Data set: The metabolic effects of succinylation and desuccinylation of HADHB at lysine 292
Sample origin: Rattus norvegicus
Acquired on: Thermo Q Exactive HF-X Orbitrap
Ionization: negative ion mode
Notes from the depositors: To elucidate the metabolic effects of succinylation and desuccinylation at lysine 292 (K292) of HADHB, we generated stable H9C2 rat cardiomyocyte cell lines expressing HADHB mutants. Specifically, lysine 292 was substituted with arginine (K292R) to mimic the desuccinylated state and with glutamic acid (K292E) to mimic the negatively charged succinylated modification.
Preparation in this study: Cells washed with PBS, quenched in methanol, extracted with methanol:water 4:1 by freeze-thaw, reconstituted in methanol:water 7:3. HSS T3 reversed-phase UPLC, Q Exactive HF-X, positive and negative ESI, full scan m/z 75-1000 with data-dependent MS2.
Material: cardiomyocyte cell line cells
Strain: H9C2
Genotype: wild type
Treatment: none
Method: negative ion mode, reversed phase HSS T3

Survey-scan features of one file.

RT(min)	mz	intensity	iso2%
7.13	372.9884	7.1e5	-
7.13	335.1535	5.7e5	-
7.15	596.5226	5.9e6	-
7.15	536.5044	3.4e6	-
7.15	435.2740	2.8e6	-
7.15	411.2293	2.1e6	-
7.15	341.2693	1.1e6	-
7.15	361.3117	1.1e6	-
7.16	489.2765	1.4e6	-
7.16	327.1795	1.2e6	-
7.16	345.2424	1.2e6	-
7.16	388.1543	1.0e6	-
7.16	320.1974	9.8e5	-
7.16	658.4953	9.6e5	-
7.16	907.7863	9.2e5	-
7.16	657.4883	8.3e5	-
7.16	433.0111	6.5e5	-
7.16	386.2351	6.3e5	-
7.16	770.4994	6.2e5	-
7.16	791.4791	5.3e5	-
7.16	130.9914	5.0e5	-
7.17	465.3035	5.2e6	-
7.17	599.4965	3.0e6	-
7.17	415.2922	2.4e6	-
7.17	573.0867	1.7e6	66
7.17	416.2989	1.4e6	-
7.17	382.9040	9.3e5	-
7.17	384.9021	9.0e5	-
7.17	817.5019	6.8e5	-
7.17	386.8993	5.7e5	-
7.17	94.0036	5.6e5	-
7.17	857.5185	5.1e5	-
7.18	509.2892	3.6e6	-
7.18	760.6417	2.5e6	-
7.18	425.3194	2.2e6	-
7.18	759.6402	1.9e6	-
7.18	426.3252	1.0e6	-
7.18	615.1037	9.7e5	-
7.18	378.3081	8.4e5	-
7.18	734.5127	5.5e5	-
7.18	918.8374	4.7e5	-
7.20	225.1847	4.6e6	-
7.20	299.2023	3.9e6	-
7.20	600.5022	1.4e6	-
7.20	281.1215	1.3e6	-
7.20	916.8225	6.6e5	-
7.20	342.2665	6.5e5	-
7.20	237.1854	6.3e5	-
7.20	418.8631	6.2e5	-
7.20	480.3098	6.1e5	-
7.21	335.1901	1.1e6	-
7.21	396.9201	8.7e5	-
7.21	450.2992	7.9e5	-
7.21	420.8584	5.0e5	-
7.22	510.2914	1.2e6	-
7.23	543.2936	5.5e6	11
7.23	519.2493	5.4e6	-
7.23	157.0511	3.1e6	-
7.23	297.2803	3.0e6	-
7.23	172.0618	2.8e6	-
7.23	92.0242	2.1e6	-
7.23	90.0085	1.8e6	-
7.23	134.0348	1.8e6	-
7.23	163.0615	1.4e6	-
7.23	526.0502	9.0e5	-
7.23	239.0747	7.0e5	-
7.23	721.4925	6.5e5	-
7.25	699.4778	1.9e6	-
7.25	214.1898	1.8e6	-
7.25	752.7099	1.1e6	-
7.25	275.2184	6.0e5	-
7.26	579.2556	8.2e5	-
7.27	421.2251	2.0e6	-
7.27	525.0515	1.7e6	-
7.27	313.2756	8.0e5	-
7.28	271.2281	6.4e6	-
7.28	461.2885	3.5e6	-
7.28	437.2432	3.2e6	36
7.28	417.1704	3.1e6	38
7.28	381.1959	3.1e6	-
7.28	311.2586	2.5e6	-
7.28	271.2090	2.1e6	-
7.28	597.5323	1.9e6	-
7.28	363.1841	1.0e6	-
7.28	226.0066	8.6e5	-
7.28	267.1954	6.4e5	-
7.28	484.0392	5.8e5	-
7.28	360.9436	5.1e5	-
7.28	418.9677	4.8e5	-
7.30	397.2253	1.8e6	-
7.30	398.9175	9.9e5	-
7.30	420.9646	9.1e5	-
7.30	432.8770	7.5e5	-
7.30	356.2814	7.4e5	-
7.30	430.8820	6.6e5	-
7.30	400.9131	6.0e5	-
7.30	792.5559	5.7e5	-
7.30	527.0462	5.1e5	-
7.30	387.0022	4.8e5	-
7.31	116.0241	1.8e6	-
7.31	91.0292	1.4e6	-
7.31	323.2951	1.2e6	-
7.31	422.9604	7.3e5	-
7.31	155.0350	6.2e5	-
7.31	417.1428	6.1e5	-
7.31	170.0460	5.8e5	-
7.31	108.0386	5.0e5	-
7.31	401.0191	5.0e5	-
7.31	411.1512	4.9e5	-
7.32	371.2375	2.9e6	-
7.32	313.2373	2.3e6	-
7.32	387.2757	1.3e6	-
7.32	412.9317	7.9e5	-
7.32	434.8747	6.4e5	-
7.32	414.9292	5.1e5	-
7.32	675.0722	4.9e5	-
7.33	225.0069	6.1e6	-
7.33	448.0616	3.5e6	-
7.33	449.0617	2.6e6	-
7.33	369.1414	1.8e6	-
7.33	147.0838	1.4e6	-
7.33	483.0393	1.4e6	-
7.33	277.1817	1.3e6	-
7.33	507.0821	1.1e6	-
7.33	410.9349	9.9e5	-
7.33	441.2518	8.0e5	-
7.33	485.0355	7.1e5	-
7.33	434.9789	6.8e5	-
7.33	387.2315	5.7e5	-
7.33	227.0041	5.6e5	-
7.33	297.2255	5.5e5	-
7.33	444.8970	5.4e5	-
7.35	131.0350	5.0e6	-
7.35	311.2946	4.9e6	-
7.35	130.0400	4.8e6	-
7.35	251.2006	4.0e6	-
7.35	157.0510	3.7e6	-
7.35	120.0558	2.9e6	-
7.35	118.0399	2.5e6	-
7.35	132.0554	2.1e6	-
7.35	186.0772	1.9e6	-
7.35	147.0666	1.7e6	-
7.35	159.0668	1.6e6	-
7.35	312.2529	1.6e6	-
7.35	213.0888	1.6e6	-
7.35	109.0395	1.5e6	-
7.35	339.2887	1.4e6	-
7.35	198.0779	1.1e6	-
7.35	124.0504	1.1e6	-
7.35	205.0726	1.0e6	-
7.35	225.0886	1.0e6	-
7.35	184.0621	9.4e5	-
7.35	210.0775	8.6e5	-
7.35	148.0509	7.0e5	-
7.35	173.0819	6.0e5	-
7.35	593.4764	5.4e5	-
7.35	818.5945	5.4e5	-
7.36	277.2163	5.2e6	-
7.36	133.0507	2.7e6	-
7.36	171.0666	2.1e6	-
7.36	121.0505	1.8e6	-
7.37	700.5226	7.6e5	-
7.37	669.1712	7.0e5	-
7.37	167.0366	6.4e5	-
7.37	443.2468	6.0e5	-
7.37	349.2053	5.0e5	-
7.37	382.2970	4.8e5	-
7.39	497.0901	2.2e6	-
7.39	149.0088	1.8e6	-
7.39	225.0615	1.1e6	-
7.39	325.2732	1.1e6	-
7.39	480.3100	1.1e6	-
7.39	393.3354	1.0e6	-
7.39	353.1726	9.5e5	-
7.39	166.0393	8.4e5	-
7.39	507.0292	5.6e5	-
7.39	342.2670	5.1e5	-
7.40	119.0337	6.4e6	-
7.40	83.0241	5.9e6	-
7.40	84.0082	5.1e6	-
7.40	285.2427	2.8e6	-
7.40	439.2603	2.0e6	39
7.40	94.0035	5.9e5	-
7.41	413.2913	1.6e6	-
7.41	378.2128	8.5e5	-
7.41	448.2738	7.7e5	-
7.41	666.0595	5.8e5	-
7.41	392.9881	5.2e5	-
7.41	586.4997	4.9e5	-
7.41	411.0384	4.6e5	-
7.42	388.2521	4.5e6	-
7.42	337.2054	3.1e6	-
7.42	771.5131	2.0e6	-
7.42	335.1693	1.5e6	-
7.42	289.2356	1.4e6	-
7.42	585.0153	1.4e6	29
7.42	364.2154	8.8e5	-
7.42	338.2705	7.8e5	-
7.42	390.9903	6.9e5	-
7.42	255.1968	6.0e5	-
